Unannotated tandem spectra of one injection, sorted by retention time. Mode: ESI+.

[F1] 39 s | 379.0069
(80.9484 5)
(144.1021 11)
(203.0528 11)
(217.0678 10)
(236.1489 29)
(277.0907 16)
(304.9377 3)
(347.0936 3)
(379.0076 100)

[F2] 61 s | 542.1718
(159.0277 17)
(174.0386 100)
(275.0752 5)
(290.0858 48)

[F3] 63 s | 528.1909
(159.0277 84)
(160.0320 28)
(174.0387 100)
(209.7873 4)
(261.0937 10)
(275.0754 17)
(276.0781 14)
(290.0858 56)
(367.0720 4)
(486.7635 4)

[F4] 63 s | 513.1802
(159.0277 100)
(229.0680 29)
(261.0942 85)
(275.0749 34)

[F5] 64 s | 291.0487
(110.9757 11)
(112.9913 37)
(128.9860 14)
(131.0017 54)
(146.9963 13)
(149.0122 40)
(159.0278 100)
(159.1128 17)
(173.0123 10)
(174.0387 66)
(175.0017 82)
(175.0426 50)
(185.0121 61)
(189.0069 8)
(203.0225 30)
(233.0867 7)
(245.0334 14)
(263.0433 56)

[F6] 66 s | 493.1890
(119.0900 2)
(123.0183 1)
(162.0134 1)
(201.0736 4)
(203.9709 2)
(215.9371 2)
(286.1295 2)
(329.1203 12)
(475.1780 33)
(493.1886 100)

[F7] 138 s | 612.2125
(218.0649 24)
(262.0913 16)
(408.1487 100)

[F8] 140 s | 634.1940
(85.0928 5)
(91.9538 6)
(109.0386 6)
(184.0208 6)
(210.0367 10)
(240.0471 16)
(244.0801 8)
(258.0581 14)
(266.0620 62)
(284.0727 16)
(309.0552 7)
(366.0989 8)
(408.1464 11)
(430.1299 100)
(476.1510 6)
(616.1847 6)
(634.1950 65)

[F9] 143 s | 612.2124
(218.0648 19)
(262.0914 14)
(408.1486 100)

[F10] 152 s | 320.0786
(104.0536 5)
(116.0708 11)
(132.1022 7)
(143.1183 16)
(158.0437 19)
(161.0924 16)
(189.0870 19)
(219.1345 6)
(320.0786 100)

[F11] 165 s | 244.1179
(84.0809 7)
(86.0970 26)
(142.0499 30)
(169.0858 40)
(198.1126 75)
(244.1165 100)

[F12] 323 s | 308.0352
(221.0025 5)
(235.9948 5)
(236.9974 18)
(247.9945 13)
(248.9974 68)
(265.0212 18)
(266.0237 100)
(308.0342 15)

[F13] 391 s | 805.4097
(127.8645 4)
(254.0758 8)
(272.7812 4)
(298.1014 14)
(380.2547 7)
(433.2443 4)
(445.1690 5)
(451.2534 11)
(477.2690 8)
(478.2537 5)
(495.2784 14)
(596.3419 4)
(608.2328 8)
(642.3472 25)
(761.3867 5)
(769.3835 4)
(788.3821 5)
(805.4109 100)

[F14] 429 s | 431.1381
(80.9484 5)
(90.9773 13)
(162.0549 14)
(173.0713 9)
(185.0742 7)
(186.0563 33)
(190.0502 20)
(201.0656 33)
(203.0819 22)
(226.9516 4)
(229.0603 13)
(230.0449 10)
(247.0715 100)
(247.0975 5)
(350.9855 15)
(395.1798 6)

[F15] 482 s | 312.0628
(93.0701 4)
(145.1012 6)
(157.1011 6)
(169.1008 5)
(188.1066 8)
(189.1143 6)
(190.1225 6)
(241.1295 4)
(267.2095 10)
(277.1953 8)
(284.1538 10)
(295.1205 4)
(295.1580 5)
(295.2044 9)
(297.1542 6)
(302.1631 7)
(312.0627 100)

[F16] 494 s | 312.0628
(109.1014 7)
(269.1072 100)
(312.0635 47)

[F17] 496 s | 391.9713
(149.0232 60)
(150.0268 34)
(233.9038 5)
(284.2018 5)
(391.9711 100)

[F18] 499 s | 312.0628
(109.1014 4)
(269.1071 100)
(312.0631 52)

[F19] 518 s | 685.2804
(139.1229 100)
(397.1329 5)
(398.1418 6)
(491.1756 19)
(519.1707 41)
(545.1466 8)
(547.1648 43)
(685.2814 30)

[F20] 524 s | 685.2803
(139.1230 100)
(397.1322 4)
(398.1403 7)
(491.1744 15)
(519.1705 32)
(545.1473 6)
(547.1653 41)
(685.2797 30)

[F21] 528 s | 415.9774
(168.0442 10)
(204.0817 4)
(205.0889 3)
(205.1954 1)
(220.0749 3)
(233.0833 23)
(233.1892 2)
(243.0683 2)
(246.9256 4)
(260.0698 12)
(261.0782 27)
(288.0654 17)
(289.0726 4)
(375.1786 4)
(387.9852 2)
(397.9659 4)
(415.9774 100)

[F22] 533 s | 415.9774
(116.0705 1)
(119.0858 1)
(168.0444 9)
(204.0813 3)
(205.0893 3)
(220.0758 1)
(233.0834 23)
(243.0678 1)
(246.9246 3)
(260.0704 10)
(261.0782 26)
(288.0653 14)
(289.0728 4)
(357.2828 1)
(359.9885 1)
(387.9832 2)
(397.9662 4)
(415.9776 100)

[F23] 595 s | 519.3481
(415.2816 19)
(416.2850 100)
(431.2768 5)
(432.2800 26)
(460.2752 8)
(519.3502 15)

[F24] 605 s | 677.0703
(242.0035 27)
(251.0059 11)
(251.9954 4)
(360.9929 4)
(375.0086 9)
(393.0563 30)
(400.0526 4)
(417.0565 11)
(418.0641 100)
(436.0748 100)
(450.0539 6)
(515.3195 7)
(579.0350 5)

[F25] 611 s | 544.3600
(86.0969 12)
(146.9816 36)
(339.2889 13)
(441.2971 100)
(457.2919 41)
(485.2639 21)
(544.3550 18)

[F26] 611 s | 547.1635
(184.0732 4)
(397.1330 10)
(398.1411 13)
(490.1655 7)
(491.1747 31)
(502.1632 3)
(518.1578 10)
(519.1694 68)
(547.1628 100)

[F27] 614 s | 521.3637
(417.2974 19)
(418.3007 100)
(434.2956 20)
(462.2904 8)
(521.3655 16)

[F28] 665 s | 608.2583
(362.2661 12)
(415.3318 5)
(447.2485 3)
(461.3344 15)
(476.2118 14)
(488.2137 5)
(502.2328 8)
(503.2413 10)
(535.2278 3)
(547.2330 3)
(548.2372 59)
(549.2468 14)
(608.2568 100)

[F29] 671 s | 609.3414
(459.2178 6)
(476.2182 4)
(485.2325 16)
(499.2091 5)
(503.2444 5)
(515.2446 14)
(521.2515 5)
(531.2392 44)
(533.2524 4)
(537.3249 7)
(549.2475 7)
(559.2322 18)
(563.3355 5)
(565.3168 22)
(577.2435 5)
(591.2570 44)
(591.3346 28)
(609.3443 100)

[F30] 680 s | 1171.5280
(91.9477 5)
(268.8295 5)
(480.2458 6)
(515.2455 7)
(533.2570 20)
(565.2432 35)
(607.2510 10)
(639.2809 100)
(675.7797 6)
(686.7939 5)
(829.5208 6)
(1139.6340 6)

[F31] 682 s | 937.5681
(297.1605 7)
(298.1672 4)
(529.2457 13)
(544.2296 6)
(557.2397 12)
(585.2334 10)
(589.2637 6)
(617.2606 100)
(895.5507 7)

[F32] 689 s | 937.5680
(297.1591 5)
(360.1727 4)
(529.2494 18)
(544.2311 9)
(557.2417 8)
(585.2314 11)
(589.2650 6)
(617.2603 100)
(659.2684 5)
(895.5538 9)

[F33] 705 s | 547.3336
(95.0858 4)
(111.0443 100)
(194.9993 29)
(251.0262 19)
(269.0362 89)

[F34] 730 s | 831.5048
(81.0706 25)
(95.0860 7)
(112.9956 5)
(160.0750 6)
(253.1356 5)
(265.7956 6)
(267.1490 12)
(285.1589 14)
(311.1390 8)
(414.2181 19)
(432.2287 93)
(469.8658 5)
(595.3267 7)
(609.3054 43)
(627.3173 100)
(702.3311 5)
(788.3663 5)
(831.4969 12)

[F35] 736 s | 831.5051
(81.0704 15)
(160.0751 7)
(253.1343 7)
(267.1491 9)
(269.1658 6)
(285.1598 13)
(311.1391 5)
(414.2163 17)
(432.2282 84)
(507.2758 5)
(525.2870 5)
(567.2925 6)
(577.3168 5)
(595.3261 9)
(609.3060 38)
(627.3177 100)
(813.4988 8)
(831.5008 12)

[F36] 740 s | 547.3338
(83.0496 4)
(111.0443 99)
(194.9995 28)
(251.0254 22)
(269.0363 100)

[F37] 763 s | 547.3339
(81.0705 4)
(95.0859 5)
(111.0443 100)
(194.9997 29)
(251.0262 17)
(269.0364 77)

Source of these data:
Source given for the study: environmental samples
Mass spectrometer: Q Exactive
Preparation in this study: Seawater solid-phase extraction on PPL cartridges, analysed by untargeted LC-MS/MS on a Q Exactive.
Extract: PPL solid-phase extraction
Material: coastal sea water DOM
Title: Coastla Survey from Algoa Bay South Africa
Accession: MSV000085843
